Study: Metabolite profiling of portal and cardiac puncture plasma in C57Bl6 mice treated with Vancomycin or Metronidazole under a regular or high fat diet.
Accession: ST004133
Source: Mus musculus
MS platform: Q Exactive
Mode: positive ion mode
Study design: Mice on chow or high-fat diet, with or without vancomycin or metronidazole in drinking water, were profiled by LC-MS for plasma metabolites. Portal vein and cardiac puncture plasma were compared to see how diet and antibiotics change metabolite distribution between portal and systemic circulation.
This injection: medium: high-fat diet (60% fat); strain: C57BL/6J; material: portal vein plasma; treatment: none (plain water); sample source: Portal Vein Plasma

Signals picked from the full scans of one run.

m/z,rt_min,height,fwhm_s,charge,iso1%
81.016,5.68,2.5e6,2,-,-
718.531,5.68,6.7e5,3,1,49
732.583,5.68,6.7e5,3,1,47
690.977,5.68,1.7e5,6,-,-
716.516,5.68,2.2e6,3,1,40
130.158,5.68,9.8e5,2,-,-
270.313,5.68,3.9e5,3,1,23
226.142,5.68,1.8e5,8,-,-
677.241,5.69,2.9e5,4,1,36
702.537,5.69,3.4e5,7,1,43
704.552,5.69,2.7e5,3,1,48
571.425,5.69,1.8e5,4,2,60
348.323,5.69,1.8e5,7,-,-
81.016,5.71,2.6e6,1,-,-
254.158,5.71,3.2e5,12,-,-
519.699,5.71,2.1e5,7,-,-
340.355,5.72,1.3e6,5,1,24
500.352,5.72,2.1e5,7,-,-
496.216,5.73,2.5e5,4,-,-
130.158,5.73,1.3e6,3,-,-
374.339,5.73,3.7e5,4,1,26
262.178,5.74,3.4e5,7,-,-
361.271,5.74,3.3e5,3,1,26
468.438,5.75,4.0e5,3,-,-
132.076,5.75,3.5e5,2,-,-
621.298,5.75,1.7e5,3,1,38
335.092,5.75,2.3e5,7,-,-
157.060,5.76,6.5e5,4,-,-
661.456,5.77,2.1e5,9,-,-
368.422,5.78,2.3e6,3,1,27
122.096,5.79,3.6e5,65,-,-
79.019,5.79,3.0e5,4,-,-
342.137,5.79,2.5e5,2,-,-
440.407,5.79,8.1e5,3,1,32
83.060,5.80,6.4e5,7,-,-
346.308,5.80,1.5e6,4,1,26
182.984,5.80,9.6e5,11,1,5
516.191,5.80,8.0e5,5,-,-
141.958,5.80,3.8e5,24,-,-
312.324,5.80,3.5e5,6,1,21
79.018,5.80,3.3e5,4,-,-
615.175,5.80,2.7e5,3,1,37
286.308,5.80,1.7e5,3,1,21
112.050,5.81,4.3e5,4,-,-
258.107,5.81,3.8e5,5,-,-
534.375,5.81,2.3e5,7,3,76
110.019,5.81,1.8e5,4,-,-
130.158,5.81,2.7e6,5,-,-
496.204,5.81,2.9e5,9,1,36
228.267,5.82,9.4e5,5,1,15
342.370,5.82,7.9e5,4,1,27
173.091,5.82,2.6e5,5,1,11
517.194,5.82,2.1e5,5,-,-
166.071,5.82,8.2e5,1,-,-
340.391,5.83,4.5e5,3,1,26
593.438,5.83,1.9e5,4,2,68
80.024,5.84,1.0e6,6,-,-
185.063,5.84,2.1e5,4,-,-
259.200,5.84,1.8e5,7,-,-
388.251,5.84,1.5e6,5,1,18
515.027,5.84,1.8e5,9,-,-
83.060,5.85,5.5e5,4,-,-
188.053,5.86,2.1e5,4,-,-
603.289,5.86,1.8e5,4,1,37
166.071,5.86,2.0e6,3,1,7
139.049,5.87,2.7e6,4,1,6
258.277,5.87,5.3e5,3,1,16
337.210,5.87,1.9e5,4,-,-
472.272,5.87,5.8e5,8,1,26
80.021,5.88,3.1e5,2,-,-
242.283,5.88,2.5e5,4,1,16
214.084,5.88,2.5e5,11,-,-
211.043,5.88,1.7e5,6,-,-
244.077,5.89,6.5e5,5,1,9
300.287,5.89,5.4e5,3,1,18
312.360,5.89,4.9e5,3,1,26
318.277,5.89,2.3e5,6,1,30
186.221,5.89,2.7e5,16,-,-
200.236,5.90,7.5e5,4,-,-
169.075,5.90,8.3e5,3,1,11
328.318,5.90,2.0e5,4,1,24
203.052,5.91,3.5e5,6,-,-
212.117,5.91,5.0e5,3,1,15
83.060,5.91,4.9e5,12,-,-
132.076,5.91,4.3e5,2,-,-
302.303,5.91,3.2e5,3,1,19
114.066,5.91,1.9e5,3,-,-
549.050,5.91,1.9e5,5,3,81
271.204,5.91,2.6e5,3,1,18
430.386,5.91,2.5e5,3,1,26
245.184,5.92,9.9e5,5,1,13
348.323,5.92,5.7e5,5,1,26
226.142,5.92,2.4e5,6,1,11
570.116,5.93,1.3e6,3,1,27
80.024,5.93,7.8e5,1,-,-
144.981,5.94,1.6e6,7,-,-
323.194,5.94,2.1e5,3,1,21
246.093,5.94,1.9e5,5,-,-
284.329,5.95,5.6e5,3,1,21
560.324,5.95,1.7e5,5,1,25
216.031,5.95,1.5e6,4,1,10
230.246,5.95,8.6e5,3,1,18
231.169,5.97,2.2e6,4,1,10
331.037,5.97,4.4e5,4,1,13
278.246,5.97,2.3e5,3,1,24
615.450,5.97,1.9e5,4,2,74
402.355,5.97,1.8e5,3,1,27
80.024,5.99,7.0e5,1,-,-
172.205,5.99,2.1e5,3,-,-
487.175,5.99,2.7e6,3,1,20
339.204,5.99,5.3e5,3,1,25
314.303,5.99,2.4e5,3,1,21
474.253,5.99,1.7e5,3,1,27
79.018,6.00,2.2e5,3,-,-
150.054,6.00,2.0e5,4,-,-
218.047,6.01,1.7e6,4,1,7
101.070,6.01,4.1e5,7,-,-
509.157,6.01,6.2e5,3,1,21
245.094,6.02,4.7e5,5,-,-
282.046,6.02,1.7e5,4,-,-
182.189,6.03,2.3e5,4,1,16
630.164,6.04,2.0e5,3,1,35
81.017,6.04,1.5e6,4,-,-
353.220,6.05,2.0e6,3,1,24
469.807,6.05,3.5e5,3,1,16
465.811,6.05,9.4e5,3,1,15
186.221,6.05,4.9e5,3,1,15
463.813,6.05,3.5e5,3,-,-
409.063,6.06,7.9e5,3,1,19
202.215,6.06,5.3e5,3,1,14
143.154,6.06,2.5e5,36,-,-
79.019,6.06,2.0e5,3,-,-
125.986,6.06,1.8e5,35,-,-
139.020,6.06,1.7e5,3,-,-
167.153,6.06,1.7e5,16,-,-
198.184,6.06,4.4e5,71,-,-
425.037,6.06,3.7e5,3,1,20
773.154,6.06,3.5e5,2,-,-
195.148,6.06,2.1e5,4,-,-
157.169,6.07,2.1e5,3,-,-
139.122,6.07,3.0e5,32,-,-
306.240,6.07,1.7e5,3,-,-
302.212,6.07,1.2e6,3,1,22
510.356,6.07,1.9e5,5,3,79
135.101,6.08,2.4e5,65,-,-
295.285,6.08,1.8e5,2,-,-
319.220,6.08,2.2e5,5,1,26
544.379,6.08,1.9e5,2,-,-
637.463,6.08,1.8e5,3,2,91
163.132,6.09,6.5e5,70,1,11
87.055,6.09,2.5e5,26,-,-
144.981,6.10,1.8e6,16,-,-
250.078,6.10,1.1e6,6,-,-
228.267,6.10,8.5e5,3,1,16
146.979,6.10,1.2e6,21,-,-
183.091,6.10,2.6e5,3,-,-
432.277,6.11,1.3e6,5,1,20
202.052,6.11,4.8e5,4,-,-
300.197,6.12,1.1e6,3,1,20
430.227,6.12,7.5e5,3,1,21
274.089,6.13,8.3e5,3,1,13
300.287,6.13,3.3e5,4,1,20
214.084,6.13,1.9e5,1,-,-
254.210,6.13,4.8e5,3,1,13
455.186,6.14,2.9e6,3,1,20
81.017,6.14,1.4e6,4,-,-
228.096,6.14,1.0e6,4,1,11
83.060,6.14,5.6e5,7,1,5
628.324,6.14,3.6e5,4,1,30
206.080,6.14,3.4e5,3,1,14
477.168,6.14,2.6e5,3,1,25
173.106,6.14,6.8e5,3,1,13
245.088,6.14,4.0e5,4,-,-
136.075,6.14,2.3e5,4,1,10
118.086,6.14,2.3e5,4,-,-
173.077,6.15,3.9e5,6,-,-
217.103,6.15,2.5e5,6,-,-
521.254,6.15,1.9e5,5,1,26
75.099,6.15,2.7e5,30,-,-
516.299,6.16,1.1e6,6,1,27
124.086,6.16,4.9e5,26,-,-
171.185,6.16,3.5e5,33,-,-
292.225,6.16,2.1e5,3,1,20
276.197,6.16,1.8e5,3,-,-
145.169,6.16,2.3e5,37,-,-
102.127,6.17,8.7e5,10,1,7
124.075,6.17,4.0e5,3,-,-
231.115,6.18,6.9e5,61,-,-
86.060,6.18,6.6e5,3,-,-
101.070,6.18,4.6e5,11,-,-
100.111,6.18,1.8e5,63,-,-
274.181,6.18,1.0e6,3,-,-
365.103,6.19,1.8e6,3,1,15
286.153,6.19,3.9e5,2,1,17
233.065,6.19,1.8e5,1,-,-
150.057,6.19,2.8e6,4,1,8
255.078,6.19,6.8e5,3,-,-
189.122,6.19,6.1e5,3,-,-
204.023,6.20,1.1e6,2,-,-
474.202,6.20,7.5e5,2,-,-
